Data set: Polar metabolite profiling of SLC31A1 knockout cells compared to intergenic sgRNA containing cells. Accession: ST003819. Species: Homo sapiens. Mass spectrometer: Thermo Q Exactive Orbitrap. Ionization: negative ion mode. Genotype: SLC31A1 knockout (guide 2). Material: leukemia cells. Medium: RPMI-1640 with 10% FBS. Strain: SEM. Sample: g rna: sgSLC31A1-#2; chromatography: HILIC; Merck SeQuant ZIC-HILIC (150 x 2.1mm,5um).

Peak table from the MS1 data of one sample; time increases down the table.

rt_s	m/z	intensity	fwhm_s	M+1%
530	291.083	1.1e5	18	-
530	281.051	9.9e4	12	-
531	257.981	6.6e5	73	-
531	308.099	5.4e5	13	14
531	379.069	3.7e5	15	-
531	299.880	3.3e5	35	-
531	223.036	3.1e5	14	-
531	349.078	2.0e5	22	-
531	341.036	1.9e5	12	-
531	359.047	1.6e5	6	-
531	96.985	1.0e5	9	-
531	399.078	9.6e4	7	-
532	154.062	7.3e5	10	-
532	123.061	6.0e5	9	-
532	391.088	5.1e5	9	-
532	197.977	4.7e5	17	-
532	193.014	2.6e5	9	-
532	292.072	2.1e5	7	-
532	153.990	2.0e5	16	-
532	153.946	1.0e5	10	-
532	394.760	9.8e4	9	-
533	179.020	8.4e5	21	-
533	381.084	8.3e5	9	17
533	346.992	5.8e5	7	-
533	149.024	2.3e5	9	-
533	242.080	2.2e5	13	-
533	131.035	1.2e5	23	-
533	349.039	1.1e5	6	-
533	291.036	1.0e5	12	-
534	308.067	1.5e6	12	-
534	171.006	9.0e5	10	-
534	352.057	6.1e5	17	-
534	411.095	6.0e5	10	23
534	256.095	3.3e5	9	-
534	380.088	2.5e5	8	-
534	152.035	1.8e5	28	-
534	293.068	1.6e5	10	-
534	127.040	1.3e5	18	-
534	258.985	1.2e5	9	-
534	162.070	1.1e5	5	-
535	130.051	1.4e6	10	-
535	664.119	8.2e5	13	27
535	318.096	5.0e5	9	-
535	345.068	4.2e5	16	-
535	329.073	3.9e5	12	-
535	197.022	3.4e5	8	-
535	439.148	3.3e5	13	-
535	343.034	2.2e5	9	-
535	88.012	2.1e5	17	-
535	335.079	1.5e5	37	-
537	196.025	9.2e5	13	15
537	338.062	6.9e5	21	-
538	422.143	3.6e5	8	-
538	125.900	1.7e5	14	-
539	332.076	1.0e6	46	15
539	368.088	3.7e5	12	-
539	101.004	2.9e5	13	-
539	198.059	2.2e5	64	-
539	304.061	2.0e5	17	-
539	235.170	1.6e5	20	-
539	185.112	1.5e5	37	-
539	371.030	1.5e5	13	-
539	273.092	1.3e5	9	-
540	355.034	1.3e6	8	-
540	451.021	1.1e6	12	19
540	75.009	9.3e5	13	-
540	519.103	5.6e5	13	-
540	191.037	5.4e5	17	-
540	84.770	4.1e5	12	-
540	333.068	3.7e5	49	-
540	92.047	3.6e5	14	-
540	123.902	3.1e5	44	-
540	206.997	2.2e5	12	-
540	350.975	1.8e5	51	-
540	166.014	1.5e5	36	-
540	84.521	9.5e4	5	-
541	541.099	5.2e5	9	-
541	369.045	3.7e5	13	-
541	275.092	2.2e5	30	-
541	361.056	1.6e5	14	-
541	220.998	1.0e5	12	-
541	265.037	9.9e4	12	-
541	248.033	9.7e4	7	-
542	165.098	1.4e6	13	-
542	168.012	1.3e6	14	-
542	272.089	1.3e6	42	-
542	187.022	5.6e5	17	-
542	396.024	4.1e5	13	-
542	268.017	3.6e5	24	-
542	422.040	2.3e5	9	-
542	376.128	2.0e5	12	-
542	212.002	1.9e5	10	-
542	143.071	1.7e5	14	-
542	142.014	1.3e5	17	-
542	557.075	1.2e5	10	-
542	74.000	1.2e5	10	-
543	367.069	2.3e5	17	-
543	535.082	1.6e5	9	-
543	443.048	1.1e5	17	-
543	129.092	1.1e5	22	-
545	139.984	6.5e5	18	-
545	85.029	4.9e5	5	-
545	255.992	3.1e5	10	-
545	467.085	2.7e5	20	-
545	417.051	2.1e5	12	-
545	541.082	1.8e5	12	-
545	120.999	1.4e5	5	-
546	269.014	1.5e6	30	-
546	108.004	3.2e5	18	-
546	193.035	2.9e5	17	-
546	227.020	1.7e5	16	-
546	165.015	1.5e5	12	-
546	375.051	1.4e5	8	-
546	264.966	1.3e5	20	-
546	428.950	1.3e5	7	-
546	215.977	1.2e5	84	-
546	256.236	9.8e4	21	-
547	76.970	1.2e6	24	-
547	396.971	5.7e5	15	-
547	249.025	2.9e5	15	-
547	279.036	2.7e5	20	-
547	439.090	2.6e5	10	-
547	163.061	1.5e5	14	-
548	115.003	9.4e5	5	-
548	351.093	2.0e5	22	-
548	190.040	1.8e5	21	-
548	103.999	1.7e5	81	-
548	377.053	1.5e5	13	-
548	293.068	1.4e5	12	-
548	309.984	1.1e5	46	-
549	381.084	1.1e6	9	16
549	380.088	3.0e5	10	-
549	337.095	2.6e5	10	-
549	221.030	2.2e5	8	-
549	197.910	1.9e5	12	-
549	412.098	1.1e5	7	-
549	88.004	1.0e5	21	-
550	334.076	1.1e6	66	-
550	265.056	7.5e5	18	-
550	333.046	3.5e5	14	-
550	313.056	2.4e5	16	-
550	166.998	1.7e5	18	-
550	397.079	1.7e5	13	-
550	298.886	1.4e5	13	-
550	135.895	1.2e5	8	-
550	351.056	1.2e5	10	-
550	164.989	1.1e5	69	-
550	394.758	1.1e5	88	-
550	297.047	1.1e5	9	-
550	223.025	1.1e5	9	-
551	307.048	1.3e6	28	11
551	335.062	8.9e5	14	-
551	223.046	4.2e5	20	-
551	168.043	3.8e5	10	-
551	394.986	2.7e5	53	-
551	127.040	1.6e5	16	-
551	791.945	1.3e5	14	80
553	346.056	8.9e5	12	-
553	358.024	2.4e5	14	-
553	433.079	2.0e5	12	-
553	339.006	1.2e5	28	-
554	71.014	1.1e6	6	-
554	321.081	3.6e5	17	-
554	365.002	1.8e5	16	-
554	241.035	1.8e5	14	-
554	423.078	1.1e5	17	-
555	425.094	1.5e5	13	-
555	197.971	1.4e5	9	-
555	333.092	1.2e5	13	-
556	108.004	3.6e5	13	-
556	347.062	2.6e5	74	-
556	163.113	2.5e5	64	-
556	424.969	2.4e5	21	-
556	398.956	1.2e5	24	-
556	153.030	1.2e5	34	-
556	264.072	1.0e5	9	-
556	416.983	9.8e4	32	-
557	259.046	1.4e6	13	13
557	76.970	1.1e6	12	-
557	540.053	6.7e5	13	18
557	325.058	4.3e5	24	-
557	313.113	3.3e5	9	-
557	345.995	3.0e5	18	-
557	153.990	2.9e5	23	-
557	395.083	2.3e5	12	-
557	171.041	2.1e5	9	-
557	273.092	1.7e5	22	-
557	350.081	1.4e5	17	-
557	197.957	1.2e5	22	-
557	146.059	1.1e5	8	-
557	808.176	1.1e5	5	-
557	348.988	9.6e4	13	-
558	127.051	1.2e6	10	8
558	346.992	1.2e6	22	-
558	662.103	1.2e6	12	27
558	165.020	7.6e5	15	11
558	294.055	2.6e5	22	-
558	475.002	2.0e5	14	-
558	154.003	2.0e5	12	-
558	125.007	1.8e5	44	-
